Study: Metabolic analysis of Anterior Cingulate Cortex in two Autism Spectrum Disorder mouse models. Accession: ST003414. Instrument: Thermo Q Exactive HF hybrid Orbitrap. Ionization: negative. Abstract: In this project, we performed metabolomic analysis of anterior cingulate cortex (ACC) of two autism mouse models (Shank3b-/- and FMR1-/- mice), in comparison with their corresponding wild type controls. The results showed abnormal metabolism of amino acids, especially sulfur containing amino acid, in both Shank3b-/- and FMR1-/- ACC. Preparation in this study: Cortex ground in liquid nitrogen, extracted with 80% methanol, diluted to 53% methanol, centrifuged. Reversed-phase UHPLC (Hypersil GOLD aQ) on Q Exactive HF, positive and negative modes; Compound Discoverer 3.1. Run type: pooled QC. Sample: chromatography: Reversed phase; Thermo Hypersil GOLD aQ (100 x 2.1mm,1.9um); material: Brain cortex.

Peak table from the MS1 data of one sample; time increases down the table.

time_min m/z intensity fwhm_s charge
10.38 160.9007 1.2e5 2 -
10.38 236.0421 1.2e5 2 -
10.38 221.1188 1.1e5 4 -
10.38 116.9526 8.5e4 3 -
10.38 235.9122 8.2e4 2 -
10.40 235.0398 1.6e5 3 -
10.42 115.9162 1.4e5 6 -
10.42 160.9282 8.5e4 7 -
10.42 115.8982 3.1e5 3 -
10.42 160.8985 1.2e5 3 -
10.42 235.9080 1.2e5 6 -
10.42 116.9057 9.8e4 3 -
10.42 234.9114 8.6e4 5 -
10.43 115.9166 1.4e5 3 -
10.43 115.9432 3.1e5 8 -
10.43 236.0384 1.2e5 2 -
10.44 115.9230 2.0e5 2 -
10.44 115.8992 2.8e5 1 -
10.44 160.9005 1.1e5 1 -
10.44 235.9109 1.1e5 1 -
10.44 116.9068 9.0e4 1 -
10.45 115.9448 2.3e5 3 -
10.45 115.9257 1.6e5 18 -
10.46 202.8579 1.6e5 245 -
10.46 115.9160 1.2e5 2 -
10.47 115.8980 3.1e5 7 -
10.47 235.9073 1.2e5 4 -
10.47 234.9099 8.5e4 4 -
10.48 160.9736 1.3e5 2 -
10.48 241.0396 1.2e5 4 -
10.48 129.0216 8.8e4 17 -
10.49 223.0289 4.2e5 4 -
10.49 472.2387 9.3e4 4 -
10.52 115.9435 3.1e5 4 -
10.52 369.2292 2.7e5 6 1
10.52 236.0396 1.2e5 11 -
10.53 115.9270 1.6e5 2 -
10.55 160.9723 1.3e5 9 -
10.57 115.8997 2.8e5 5 -
10.57 160.9011 1.1e5 4 -
10.57 255.2277 1.4e5 3 -
10.57 115.9429 2.7e5 1 -
10.57 235.0401 1.6e5 1 -
10.59 301.1598 1.7e5 4 1
10.60 115.8979 2.9e5 3 -
10.61 115.9436 3.1e5 4 -
10.61 116.9514 9.9e4 9 -
10.63 235.9092 1.0e5 8 -
10.63 129.0217 8.4e4 3 -
10.64 116.9069 8.2e4 3 -
10.65 115.9161 1.5e5 10 -
10.65 160.9741 1.2e5 2 -
10.67 115.9436 3.1e5 5 -
10.68 115.8977 3.0e5 3 -
10.68 299.0271 1.0e5 5 -
10.68 205.1238 8.4e4 4 -
10.70 201.1501 1.8e5 4 1
10.71 115.9166 1.3e5 7 -
10.71 160.9009 1.1e5 5 -
10.71 243.1608 5.5e5 5 1
10.71 160.9745 1.2e5 3 -
10.74 115.9425 2.3e5 2 -
10.75 115.8996 2.6e5 2 -
10.75 115.9434 3.1e5 5 -
10.75 160.9723 1.3e5 4 -
10.75 116.9514 9.7e4 13 -
10.76 173.1188 4.1e5 4 1
10.76 115.9160 1.3e5 1 -
10.78 236.0383 1.1e5 10 -
10.78 129.0216 8.5e4 3 -
10.78 235.0401 1.7e5 5 -
10.79 235.9057 9.1e4 5 -
10.79 121.0300 5.3e5 211 -
10.79 115.9161 1.6e5 2 -
10.81 256.1020 9.7e4 4 -
10.81 115.8983 3.1e5 1 -
10.81 302.9858 2.0e5 4 -
10.82 115.9446 2.7e5 2 -
10.82 141.0926 2.1e5 11 -
10.82 129.0216 8.3e4 3 -
10.83 199.8516 1.8e5 270 -
10.83 255.0703 1.4e5 3 -
10.84 115.8981 3.2e5 3 -
10.85 318.0788 9.0e4 4 -
10.85 115.9426 2.7e5 3 -
10.85 236.0756 1.8e5 4 -
10.85 115.9164 1.5e5 6 -
10.85 241.0395 1.4e5 4 -
10.85 160.8989 1.3e5 4 -
10.86 223.0289 5.8e5 4 -
10.86 224.0280 9.3e4 4 -
10.87 213.1502 1.6e5 11 -
10.87 115.9441 3.1e5 4 -
10.87 236.0421 9.5e4 3 -
10.87 116.9521 9.1e4 6 -
10.88 115.9163 1.6e5 8 -
10.88 160.9281 8.3e4 13 -
10.89 185.1188 2.0e5 5 1
10.89 211.1345 1.1e5 7 -
10.90 259.1093 2.0e5 4 1
10.91 293.0974 3.7e5 4 1
10.91 115.8990 3.1e5 4 -
10.91 116.9059 9.5e4 9 -
10.93 115.9429 3.1e5 2 -
10.93 160.9717 1.3e5 2 -
10.93 235.9059 8.2e4 2 -
10.94 115.8978 3.1e5 1 -
10.94 220.1019 1.4e5 4 -
10.95 255.1605 1.0e5 3 -
10.95 116.9524 9.3e4 6 -
10.96 115.9162 1.3e5 3 -
10.97 115.8990 3.2e5 2 -
10.99 160.9715 1.1e5 2 -
10.99 202.0912 5.6e5 4 1
11.00 115.8975 2.8e5 2 -
11.00 236.0968 1.4e5 4 -
11.00 235.9060 8.6e4 2 -
11.00 115.9432 3.2e5 3 -
11.01 369.2291 8.4e5 4 1
11.02 177.0926 5.8e5 4 1
11.02 236.0394 1.0e5 5 -
11.03 115.9427 2.8e5 1 -
11.03 193.0875 1.0e5 6 -
11.04 115.9438 3.1e5 2 -
11.04 160.9730 1.4e5 9 -
11.05 115.9161 1.5e5 5 -
11.06 349.2029 1.0e5 7 1
11.06 325.2028 8.4e4 5 -
11.09 235.9086 9.2e4 7 -
11.10 367.2133 1.2e5 17 1
11.10 187.1344 1.3e5 4 -
11.11 188.1119 1.8e5 4 -
11.12 236.0790 3.1e5 4 -
11.12 232.9351 1.0e5 168 -
11.13 129.0216 1.0e5 8 -
11.14 160.9007 1.1e5 2 -
11.14 115.9423 2.4e5 2 -
11.14 115.9166 1.7e5 7 -
11.15 115.8980 3.2e5 2 1
11.16 222.0778 1.6e5 5 -
11.16 115.9162 1.4e5 3 -
11.17 116.9527 8.5e4 7 -
11.18 115.8990 3.2e5 2 -
11.18 160.9000 1.4e5 2 -
11.18 116.9066 9.4e4 2 -
11.18 235.9093 8.3e4 6 -
11.19 129.0216 8.7e4 3 -
11.20 115.9424 2.8e5 2 -
11.20 115.8978 3.2e5 3 -
11.21 353.2342 1.7e5 4 -
11.21 118.9272 1.7e5 160 -
11.21 173.1188 1.5e5 11 -
11.21 225.1251 1.4e5 4 -
11.22 299.0272 5.0e5 4 -
11.22 300.0265 1.1e5 5 -
11.22 315.1755 2.9e5 4 1
11.23 115.9443 3.1e5 3 -
11.23 115.8992 3.0e5 1 -
11.23 160.9006 1.3e5 3 -
11.23 116.9069 8.8e4 3 -
11.23 129.0215 8.3e4 1 -
11.23 115.9160 1.4e5 4 -
11.24 212.0757 5.1e5 6 1
11.24 253.1451 1.1e5 3 -
11.24 236.0421 9.3e4 6 -
11.25 160.9281 8.6e4 13 -
11.25 115.9432 3.3e5 6 -
11.26 115.9160 1.5e5 7 -
11.28 383.2562 2.8e5 4 1
11.28 369.2292 4.1e5 5 1
11.28 323.2348 1.3e5 5 1
11.28 129.0216 1.0e5 4 -
11.29 160.9298 8.4e4 5 -
11.29 115.9234 2.1e5 3 -
11.29 160.9735 1.4e5 9 -
11.31 213.1502 1.3e5 9 -
11.31 160.8983 1.4e5 4 -
11.32 115.8980 3.2e5 4 -
11.32 116.9055 9.5e4 4 -
11.32 129.0216 8.9e4 2 -
11.32 235.9084 8.3e4 1 -
11.32 115.9268 1.7e5 2 -
11.37 333.2082 1.6e5 4 1
11.37 351.2186 1.1e6 4 1
11.37 115.9435 3.4e5 5 -
11.37 207.1395 1.2e5 4 -
11.38 283.1924 1.1e5 8 -
11.38 115.9161 1.6e5 4 -
11.40 327.2187 8.4e4 5 -
11.40 160.9746 1.2e5 1 -
11.40 160.9008 1.2e5 1 -
11.40 236.0427 8.6e4 2 -
11.40 116.9335 8.6e4 9 -
11.41 329.2344 2.5e5 5 1
11.41 215.1658 2.5e5 4 1
11.41 115.8984 3.4e5 3 -
11.41 257.1765 2.0e5 5 1
11.42 129.0216 9.9e4 9 -
11.43 115.9166 1.5e5 5 -
11.43 209.1189 1.3e5 5 -
11.43 115.9433 3.5e5 2 -
11.43 160.9725 1.5e5 3 -
11.46 160.9010 1.2e5 5 -
11.46 160.9746 1.1e5 3 -
11.47 115.8991 3.5e5 2 -
11.47 235.9076 8.2e4 7 -
11.49 256.1925 9.6e4 3 -
11.50 386.2558 1.4e5 11 1
11.50 115.9433 3.3e5 2 -
11.51 115.9164 1.6e5 5 -
11.51 233.1190 3.2e5 3 1
11.51 251.1295 1.8e5 4 -
11.52 333.2082 1.0e6 4 1
11.52 315.1974 3.9e5 4 1
11.52 388.2716 1.8e5 12 1
11.52 193.1003 9.2e4 3 -
11.53 115.9434 3.4e5 2 -
11.56 383.2448 1.4e5 4 -
11.57 115.9270 1.5e5 3 -
11.57 227.1660 1.4e5 7 -
11.57 269.1765 8.5e4 6 -
11.58 269.0860 1.8e5 3 1
11.58 115.9163 1.5e5 10 -
11.58 160.9281 8.9e4 9 -
11.58 115.8990 3.5e5 4 -
11.58 160.8984 1.4e5 2 -
11.58 116.9056 9.7e4 17 -
11.59 115.9447 2.5e5 4 -
11.59 160.9005 1.3e5 3 -
11.59 116.9068 8.8e4 4 -
11.59 160.9286 8.2e4 7 -
11.60 115.9433 3.5e5 5 -
11.60 160.9739 1.5e5 3 -
11.60 129.0216 1.1e5 13 -
11.60 236.0385 8.7e4 13 -
11.61 236.0424 8.2e4 5 -
11.64 268.1925 8.2e4 5 -
11.65 187.1345 6.7e5 4 1
11.67 299.0273 3.7e5 4 -
11.67 115.8980 3.5e5 3 -
11.68 240.1612 5.9e5 14 1
11.68 251.1659 2.3e5 4 1
11.68 115.9247 2.7e5 10 -
11.70 115.9160 1.4e5 4 -
11.70 287.2235 8.7e4 9 -
11.71 160.9720 1.5e5 10 -
11.71 116.9516 9.2e4 9 -
11.71 115.8992 3.3e5 1 -
11.71 160.9008 1.2e5 2 -
11.72 405.2293 2.2e5 5 1
11.72 115.9172 1.1e5 1 -
11.73 155.1082 2.0e5 6 -
11.73 115.9162 1.5e5 5 -
11.73 160.9282 9.3e4 11 -
11.74 199.1345 1.9e5 5 -
11.75 241.1452 2.7e5 16 1
11.76 370.0703 1.6e5 4 2
11.77 115.9440 3.2e5 4 -
11.77 115.8995 2.8e5 2 -
11.77 329.1912 2.3e5 4 1
11.78 115.9161 1.7e5 6 -
11.78 160.9281 8.5e4 6 -
11.78 405.2654 8.4e4 4 -
11.80 115.8981 3.3e5 3 -
11.80 377.2013 2.5e5 14 -
11.81 445.1881 2.7e5 5 1
11.81 160.9715 1.4e5 3 -
11.82 339.2296 1.2e5 5 1
11.84 229.9430 6.7e5 166 -
11.84 115.8988 3.3e5 3 -
11.85 115.9437 3.3e5 3 -
11.85 160.9732 1.4e5 4 -
11.86 314.7855 1.1e5 48 -
11.87 231.9393 1.6e5 172 -
11.87 218.8528 2.4e5 107 -
11.88 116.9515 9.3e4 2 -
11.90 201.1501 1.7e5 4 -
11.90 299.7770 1.5e5 113 -
11.90 297.0481 8.5e4 4 -
11.92 115.9280 8.6e4 4 -
11.92 351.2186 6.4e5 6 1
11.92 316.7798 6.0e5 71 -
11.92 255.1608 8.5e4 6 -
11.93 115.8986 3.5e5 4 -
11.93 344.8805 1.0e5 67 -
11.93 234.8205 1.0e5 117 -
11.94 236.1060 6.2e5 4 1
11.94 393.1022 2.2e5 4 1
11.94 220.1475 1.2e5 4 -
11.95 221.1554 3.1e5 4 1
11.95 195.1395 2.0e5 4 -
11.95 167.1082 8.6e4 4 -
11.95 239.1295 8.7e5 3 1
11.95 213.1502 1.4e5 5 -
11.95 259.8649 1.4e5 112 -
11.96 118.9247 1.0e6 94 -
11.96 249.1502 1.2e5 4 -
11.96 205.9429 3.4e5 268 -
11.96 202.9496 2.2e5 220 -
11.97 333.2081 4.3e5 3 1
11.97 196.0265 2.2e5 115 -
11.97 315.1975 1.5e5 4 1
11.98 258.8654 1.3e5 131 -
11.98 286.2032 9.3e4 5 -
11.98 506.1976 4.6e5 4 1
11.98 420.2517 3.7e5 4 1
11.98 271.1921 1.5e5 4 -
11.98 233.1189 9.6e4 4 -
11.99 214.8600 4.2e5 124 -
11.99 115.9161 2.0e5 20 -
12.00 260.8612 4.4e5 125 1
12.00 115.9436 3.9e5 5 -
12.00 317.7800 2.1e5 69 -
12.00 309.1716 1.3e5 4 -
12.00 160.9281 1.0e5 11 -
12.00 236.0386 8.9e4 10 -
12.00 343.8841 8.8e4 53 -
12.00 350.0528 8.7e4 54 -
12.01 349.2029 3.6e5 5 1
12.01 229.1815 1.3e5 4 -
12.01 116.9513 1.0e5 10 -
12.03 270.2081 2.3e5 3 1
12.04 115.9440 3.8e5 4 -
12.04 231.1608 8.5e4 4 -
12.04 187.1344 1.8e5 10 -
12.04 157.9451 1.5e5 340 -
12.05 115.8992 3.6e5 4 -
12.05 377.2343 9.5e4 6 -
12.05 279.1279 8.7e4 7 -
12.05 285.2078 1.8e5 7 -
12.06 211.1346 1.4e5 5 -
12.07 135.8953 3.0e5 177 -
12.07 116.9070 9.2e4 8 -
12.07 111.2974 8.4e5 5 -
12.07 485.0922 4.4e5 4 1
12.07 111.2999 3.5e5 4 -
12.07 421.1436 2.9e5 5 1
12.07 499.1777 2.4e5 4 1
12.07 111.5484 2.3e5 4 -
12.07 498.1804 1.6e5 4 -
12.07 111.5508 9.6e4 5 -
12.08 377.2012 4.7e5 4 1
12.08 162.9345 2.5e5 273 -
12.08 252.9290 1.3e5 34 -
12.08 446.3684 1.3e5 3 -
12.08 245.1553 1.1e5 4 -
12.08 116.9526 9.6e4 4 -
12.08 309.2079 8.9e4 6 -
12.09 265.1087 5.5e5 5 1
12.09 385.1665 2.1e5 5 1
12.09 235.9690 1.2e5 2 -
12.09 145.0512 1.0e5 6 -
12.09 174.9551 9.1e4 31 -
12.09 283.1922 1.8e5 8 -
12.09 119.9247 1.2e5 160 -
12.09 373.0460 1.1e5 4 -
12.10 115.8980 3.7e5 3 -
12.10 160.8982 1.7e5 4 -
12.10 245.1763 1.6e5 6 -
12.10 457.2051 1.1e5 5 -
12.10 116.9056 1.0e5 3 -
12.10 137.8924 9.7e4 138 -
12.10 163.8408 9.0e4 17 -
12.10 299.0444 8.8e4 4 -
12.10 142.9254 9.8e5 341 -
12.10 136.8921 7.6e5 211 -
12.10 218.9586 6.3e5 266 -
12.10 297.0479 6.0e5 4 -
12.10 141.9290 2.7e5 216 -
12.10 197.0228 2.4e5 94 -
12.10 274.8770 1.6e5 100 -
12.10 132.9006 1.3e5 156 -
12.10 375.2192 1.2e5 15 -
12.11 217.8545 9.3e5 128 1
12.11 325.1489 2.5e5 10 1
12.11 298.0473 1.2e5 4 -
12.11 219.9586 9.3e4 129 -
12.12 367.2132 1.1e5 6 -
12.12 162.9402 1.6e5 221 -
12.12 445.0289 1.1e5 4 -
12.14 241.1815 3.2e5 5 1
12.14 249.1172 2.3e5 4 -
12.14 223.1345 1.1e5 5 -
12.15 115.9431 3.4e5 6 -
12.17 331.2500 2.0e5 4 -
12.17 309.0380 9.1e4 56 -
12.18 228.9465 1.9e5 138 -
12.18 333.0867 1.7e5 4 -
12.18 308.0415 1.5e5 72 -
12.18 334.0844 2.0e5 4 -
12.19 309.1716 3.6e5 4 1
12.20 287.2236 5.5e5 4 1
12.20 215.1659 1.8e5 4 -
12.20 353.2343 4.1e5 4 1
12.21 297.0830 9.2e4 4 -
12.21 225.0259 5.5e5 4 -
12.21 283.1017 2.0e5 3 1
12.22 224.0279 6.8e5 4 1
12.22 209.1188 1.2e5 9 -
12.22 115.8978 3.1e5 2 -
